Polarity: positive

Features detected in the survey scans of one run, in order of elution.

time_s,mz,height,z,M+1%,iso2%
65,396.045,4.6e1,-,-,-
65,557.128,3.2e1,-,-,-
65,384.077,3.0e1,-,-,-
65,462.191,1.1e1,-,-,-
65,129.021,3.7e1,-,-,-
65,306.001,2.1e1,-,-,-
66,129.017,4.2e1,-,-,-
66,139.006,3.3e1,-,-,-
66,215.020,3.2e1,-,-,-
66,588.073,2.0e1,-,-,-
66,134.052,3.2e1,-,-,-
66,210.942,2.3e1,-,-,-
66,279.044,2.1e1,-,-,-
66,499.115,1.8e1,-,-,-
66,116.076,1.3e1,-,-,-
67,157.013,2.9e1,-,-,-
67,265.025,3.3e1,-,-,-
67,133.030,1.8e1,-,-,-
67,111.008,1.4e1,-,-,-
67,454.993,1.3e1,-,-,-
67,280.953,1.2e1,-,-,-
68,394.979,1.5e1,-,-,-
68,205.955,2.2e1,-,-,-
68,105.112,1.4e1,-,-,-
69,397.040,1.8e1,-,-,-
69,557.117,1.2e1,-,-,-
70,393.986,2.4e1,-,-,-
71,102.058,1.5e1,-,-,-
71,113.966,1.3e1,-,-,-
71,322.971,2.4e1,-,-,-
71,143.039,1.2e1,-,-,-
71,145.050,1.2e1,-,-,-
72,247.042,5.1e1,-,-,-
72,129.022,3.1e1,-,-,-
72,116.070,1.2e1,-,-,-
72,384.090,9.1e0,-,-,-
73,242.998,1.6e1,-,-,-
73,202.950,8.7e0,-,-,-
73,123.056,1.1e1,-,-,-
74,259.972,1.1e1,-,-,-
74,325.051,5.4e1,-,-,-
75,147.079,4.5e1,-,-,-
75,363.005,3.5e1,-,-,-
75,141.964,3.1e1,-,-,-
75,147.075,3.4e1,-,-,-
75,110.008,8.5e0,-,-,-
77,158.965,1.4e1,-,-,-
77,120.066,9.1e0,-,-,-
78,217.952,9.1e0,-,-,-
79,460.201,4.2e1,-,-,-
80,744.095,2.5e1,-,-,-
80,115.041,2.5e1,-,-,-
80,134.048,1.2e1,-,-,-
80,189.042,2.5e1,-,-,-
81,130.049,3.5e1,-,-,-
82,128.954,2.0e1,-,-,-
82,130.967,1.9e1,-,-,-
82,143.958,1.2e1,-,-,-
83,219.132,1.2e1,-,-,-
83,123.047,2.5e1,-,-,-
83,127.038,1.7e1,-,-,-
83,279.038,1.0e1,-,-,-
85,111.008,9.3e0,-,-,-
86,115.042,1.9e1,-,-,-
86,135.031,1.1e1,-,-,-
86,106.047,8.1e0,-,-,-
86,152.060,1.8e1,-,-,-
86,175.027,1.7e1,-,-,-
86,102.059,1.4e1,-,-,-
86,440.004,1.2e1,-,-,-
87,104.054,4.2e1,-,-,-
87,102.053,1.2e1,-,-,-
87,134.045,1.9e1,-,-,-
87,453.976,1.4e1,-,-,-
87,287.979,1.2e1,-,-,-
88,113.966,2.0e1,-,-,-
88,130.970,1.5e1,-,-,-
88,524.049,1.3e1,-,-,-
88,171.023,9.1e0,-,-,-
89,113.026,5.6e1,-,-,-
89,429.025,9.3e0,-,-,-
89,463.985,2.9e1,-,-,-
89,542.070,2.7e1,-,-,-
89,544.089,1.4e1,-,-,-
89,133.064,1.4e1,-,-,-
90,143.036,5.2e1,-,-,-
90,125.025,5.0e1,1,10,-
90,123.054,4.5e1,-,-,-
90,588.062,1.5e1,-,-,-
90,227.022,5.7e1,-,-,-
90,405.986,5.6e1,-,-,-
90,462.988,5.4e1,-,-,-
90,451.996,2.7e1,-,-,-
90,428.037,2.7e1,-,-,-
90,123.009,1.6e1,-,-,-
91,222.065,5.6e1,-,-,-
91,141.021,4.1e1,-,-,-
91,435.990,1.0e1,-,-,-
92,157.014,3.7e1,-,-,-
92,665.124,1.5e1,-,-,-
92,127.036,1.2e1,-,-,-
93,409.020,3.4e1,-,-,-
93,452.991,2.8e1,-,-,-
93,230.992,4.7e1,-,-,-
93,147.036,3.0e1,-,-,-
93,589.071,2.1e1,-,-,-
93,175.025,1.8e1,-,-,-
93,408.010,1.3e1,-,-,-
94,215.020,4.3e1,-,-,-
94,111.010,4.3e1,-,-,-
94,201.958,3.1e1,-,-,-
94,115.041,1.4e1,-,-,-
94,130.018,9.3e0,-,-,-
94,322.009,9.1e0,-,-,-
94,263.963,3.0e1,-,-,-
94,287.985,2.1e1,-,-,-
94,140.004,1.2e1,-,-,-
94,114.975,9.1e0,-,-,-
96,406.137,2.0e1,-,-,-
96,187.114,1.2e1,-,-,-
97,229.158,4.9e1,-,-,-
97,139.010,3.5e1,-,-,-
97,133.063,1.2e1,-,-,-
98,143.036,1.7e1,-,-,-
98,145.936,9.1e0,-,-,-
98,158.965,4.2e1,-,-,-
98,130.970,2.4e1,-,-,-
98,166.066,1.7e1,-,-,-
99,128.956,2.3e1,-,-,-
99,568.140,1.3e1,-,-,-
100,381.093,3.0e1,-,-,-
100,246.155,1.5e1,-,-,-
100,130.051,5.5e1,-,-,-
100,259.961,1.4e1,-,-,-
100,114.973,1.1e1,-,-,-
101,673.186,4.8e1,-,-,-
101,544.150,2.2e1,-,-,-
101,113.966,1.9e1,-,-,-
101,143.961,1.7e1,-,-,-
102,104.109,2.5e1,-,-,-
104,187.112,1.6e1,-,-,-
105,148.056,1.8e1,-,-,-
105,116.074,9.1e0,-,-,-
106,170.085,4.3e1,-,-,-
106,246.144,1.8e1,-,-,-
106,186.968,1.7e1,-,-,-
106,152.064,1.4e1,-,-,-
106,141.962,5.4e1,-,-,-
106,292.139,2.7e1,-,-,-
107,121.067,3.5e1,-,-,-
107,568.159,1.7e1,-,-,-
108,385.088,3.4e1,-,-,-
108,361.011,1.4e1,-,-,-
108,115.038,1.2e1,-,-,-
108,696.082,4.5e1,-,-,-
108,594.167,1.4e1,-,-,-
109,816.282,4.1e1,1,25,-
109,217.126,1.1e1,-,-,-
110,219.139,3.9e1,-,-,-
111,417.027,2.2e1,-,-,-
111,219.055,1.7e1,-,-,-
111,319.989,1.1e1,-,-,-
111,283.133,1.3e1,-,-,-
112,114.965,1.0e1,-,-,-
112,119.053,5.2e1,-,-,-
112,524.199,5.0e1,-,-,-
112,259.051,3.1e1,-,-,-
112,245.978,8.2e0,-,-,-
113,152.059,5.6e1,-,-,-
113,308.089,4.7e1,-,-,-
113,205.036,2.3e1,-,-,-
113,610.213,1.5e1,-,-,-
113,230.985,1.3e1,-,-,-
113,292.980,1.2e1,-,-,-
113,219.135,4.6e1,-,-,-
113,189.960,4.5e1,-,-,-
113,279.104,2.2e1,-,-,-
113,159.028,1.2e1,-,-,-
113,237.015,8.1e0,-,-,-
113,159.114,8.1e0,-,-,-
114,189.126,3.1e1,-,-,-
114,221.095,2.4e1,-,-,-
114,319.998,1.3e1,-,-,-
114,233.149,2.6e1,-,-,-
114,118.089,8.1e0,-,-,-
115,170.047,5.1e1,-,-,-
115,169.017,2.4e1,-,-,-
115,205.039,2.2e1,-,-,-
116,128.955,3.3e1,-,-,-
116,113.963,2.8e1,-,-,-
118,260.162,4.8e1,-,-,-
118,130.970,2.9e1,-,-,-
118,411.012,1.8e1,-,-,-
119,229.156,4.6e1,-,-,-
119,121.067,3.2e1,-,-,-
120,141.960,3.8e1,-,-,-
120,148.058,1.1e1,-,-,-
120,703.168,9.1e0,-,-,-
121,781.326,1.9e1,-,-,-
121,285.117,1.5e1,-,-,-
122,288.214,3.5e1,-,-,-
122,516.235,2.4e1,-,-,-
122,116.074,2.0e1,-,-,-
123,478.216,1.7e1,-,-,-
125,260.162,2.1e1,-,-,-
126,241.162,3.5e1,-,-,-
126,290.177,1.7e1,-,-,-
126,111.019,1.2e1,-,-,-
127,171.120,1.0e1,-,-,-
127,201.127,9.1e0,-,-,-
127,141.962,4.9e1,-,-,-
127,251.109,2.0e1,-,-,-
128,275.123,9.1e0,-,-,-
128,306.041,1.4e1,-,-,-
128,344.179,1.1e1,-,-,-
129,203.139,4.2e1,-,-,-
129,143.037,1.0e1,-,-,-
129,464.088,4.3e1,-,-,-
129,133.065,1.0e1,-,-,-
130,478.110,2.8e1,-,-,-
130,158.012,1.3e1,-,-,-
130,111.982,1.0e1,-,-,-
131,481.107,6.4e1,-,-,-
131,128.955,3.9e1,-,-,-
131,221.094,3.3e1,-,-,-
131,114.974,1.3e1,-,-,-
131,112.962,9.1e0,-,-,-
132,186.963,2.7e1,-,-,-
132,189.056,1.1e1,-,-,-
132,204.012,9.1e0,-,-,-
132,158.003,8.1e0,-,-,-
133,130.967,4.2e1,-,-,-
134,322.082,9.1e0,-,-,-
134,375.189,1.7e1,-,-,-
135,206.102,2.4e1,-,-,-
135,132.102,1.7e1,-,-,-
135,151.093,1.7e1,-,-,-
135,284.160,1.1e1,-,-,-
136,335.139,3.7e1,-,-,-
136,296.128,3.6e1,-,-,-
136,209.051,2.5e1,-,-,-
136,166.089,1.5e1,-,-,-
136,290.178,1.0e1,-,-,-
136,112.965,1.0e1,-,-,-
136,120.084,9.6e0,-,-,-
137,181.064,3.3e1,-,-,-
137,375.199,2.2e1,-,-,-
137,109.026,1.3e1,-,-,-
137,356.023,3.4e1,-,-,-
137,303.142,2.2e1,-,-,-
138,286.145,6.1e1,-,-,-
138,109.031,1.3e1,-,-,-
139,236.109,9.1e0,-,-,-
139,268.110,2.2e1,-,-,-
139,347.196,2.2e1,-,-,-
139,130.053,1.1e1,-,-,-
140,283.133,6.1e1,-,-,-
140,324.093,1.8e1,-,-,-
140,145.930,1.3e1,-,-,-
140,347.124,1.3e1,-,-,-
141,139.038,2.5e1,-,-,-
141,345.216,1.7e1,-,-,-
141,120.079,1.3e1,-,-,-
141,243.044,9.1e0,-,-,-
142,215.143,4.7e1,-,-,-
142,376.171,2.3e1,-,-,-
143,418.250,1.1e1,-,-,-
143,115.968,1.0e1,-,-,-
144,318.172,4.7e1,-,-,-
144,128.955,3.9e1,-,-,-
144,179.051,3.8e1,-,-,-
145,141.962,4.5e1,-,-,-
145,376.178,2.3e1,-,-,-
145,305.129,5.6e1,-,-,-
145,121.086,2.4e1,-,-,-
145,162.023,1.4e1,-,-,-
146,169.053,5.3e1,-,-,-
146,322.099,1.8e1,-,-,-
146,455.188,8.1e0,-,-,-
147,215.140,3.2e1,-,-,-
147,343.203,1.2e1,-,-,-
147,334.176,3.2e1,-,-,-
147,138.058,2.2e1,-,-,-
147,145.936,1.2e1,-,-,-
148,158.004,1.3e1,-,-,-
150,286.178,5.0e1,-,-,-
150,116.072,3.1e1,-,-,-
150,332.182,1.2e1,-,-,-
150,127.041,8.1e0,-,-,-
150,219.972,4.6e1,-,-,-
150,114.969,1.0e1,-,-,-
151,279.103,6.0e1,-,-,-
151,247.968,4.8e1,-,-,-
151,150.061,1.0e1,-,-,-
151,339.113,8.3e0,-,-,-
152,107.051,2.7e1,-,-,-
153,103.055,6.2e1,-,-,-
153,322.219,1.5e1,-,-,-
154,745.381,4.5e1,-,-,-
154,195.127,2.7e1,-,-,-
154,201.128,1.2e1,-,-,-
154,364.173,8.1e0,-,-,-
155,128.951,2.9e1,-,-,-
155,399.150,1.0e1,-,-,-
155,141.959,3.9e1,-,-,-
155,745.369,3.7e1,-,-,-
155,113.964,3.1e1,-,-,-
156,111.021,2.5e1,-,-,-
156,158.005,1.4e1,-,-,-
156,182.980,9.1e0,-,-,-
156,338.110,3.3e1,-,-,-
156,362.197,3.1e1,-,-,-
156,221.081,2.5e1,-,-,-
157,332.180,3.4e1,-,-,-
158,317.186,5.3e1,-,-,-
158,361.208,1.4e1,-,-,-
158,125.053,9.1e0,-,-,-
158,132.101,1.8e1,-,-,-
158,686.079,1.6e1,-,-,-
159,371.013,4.0e1,-,-,-
159,227.106,2.8e1,-,-,-
159,213.157,1.4e1,-,-,-
159,233.078,5.2e1,-,-,-
160,139.037,1.3e1,-,-,-
160,133.087,9.6e0,-,-,-
161,114.974,1.1e1,-,-,-
162,231.086,3.4e1,-,-,-
162,492.150,2.3e1,-,-,-
162,422.165,2.4e1,-,-,-
163,494.249,1.7e1,-,-,-
163,132.104,2.3e1,-,-,-
163,505.219,2.1e1,-,-,-
163,159.969,1.3e1,-,-,-
164,201.125,4.2e1,-,-,-
164,115.968,1.0e1,-,-,-
164,114.969,1.0e1,-,-,-
164,290.175,3.8e1,-,-,-
164,141.961,3.7e1,-,-,-
164,158.083,2.7e1,-,-,-
164,648.332,1.0e1,-,-,-
165,166.091,1.8e1,-,-,-
165,116.073,1.4e1,-,-,-
165,310.130,1.5e1,-,-,-
165,143.959,9.6e0,-,-,-
166,343.210,1.2e1,-,-,-
166,259.048,4.1e1,-,-,-
166,308.097,3.6e1,-,-,-
166,157.137,2.3e1,-,-,-
166,145.931,1.0e1,-,-,-
167,242.156,4.7e1,-,-,-
167,322.214,2.3e1,-,-,-
167,171.115,1.7e1,-,-,-
167,130.010,8.3e0,-,-,-
167,491.182,1.1e1,-,-,-
168,171.988,1.1e1,-,-,-
168,120.076,8.1e0,-,-,-
169,128.954,4.5e1,-,-,-
169,159.035,2.6e1,-,-,-
170,346.200,4.3e1,-,-,-
170,526.026,1.5e1,-,-,-
171,132.104,4.1e1,-,-,-
171,447.220,1.7e1,-,-,-
171,113.964,4.7e1,-,-,-
171,145.931,1.1e1,-,-,-
171,505.255,8.7e0,-,-,-
172,128.952,3.5e1,-,-,-
172,143.123,2.6e1,-,-,-
173,816.439,2.2e1,-,-,-
174,363.166,5.4e1,-,-,-
174,401.211,1.2e1,-,-,-
174,112.960,1.2e1,-,-,-
175,179.131,1.6e1,-,-,-
175,476.170,3.9e1,-,-,-
176,229.160,5.6e1,-,-,-
176,320.141,2.2e1,-,-,-
176,357.203,1.1e1,-,-,-
176,314.188,3.9e1,-,-,-
177,318.178,2.5e1,-,-,-
177,213.164,2.3e1,-,-,-
177,100.509,8.1e0,-,-,-
178,213.157,1.8e1,-,-,-
178,446.263,1.2e1,-,-,-
178,115.966,1.4e1,-,-,-
179,205.055,2.7e1,-,-,-
179,189.056,2.0e1,-,-,-
180,111.983,1.1e1,-,-,-
180,156.975,1.0e1,-,-,-
180,403.234,8.1e0,-,-,-
181,111.023,2.6e1,-,-,-
181,788.200,2.1e1,-,-,-
181,146.062,1.7e1,-,-,-
181,186.964,3.2e1,-,-,-
182,326.218,1.1e1,-,-,-
182,136.067,1.6e1,-,-,-
182,171.992,9.1e0,-,-,-
183,128.954,4.0e1,-,-,-
184,700.160,2.5e1,-,-,-
184,112.016,1.0e1,-,-,-
184,916.247,4.3e1,-,-,-
184,141.962,3.8e1,-,-,-
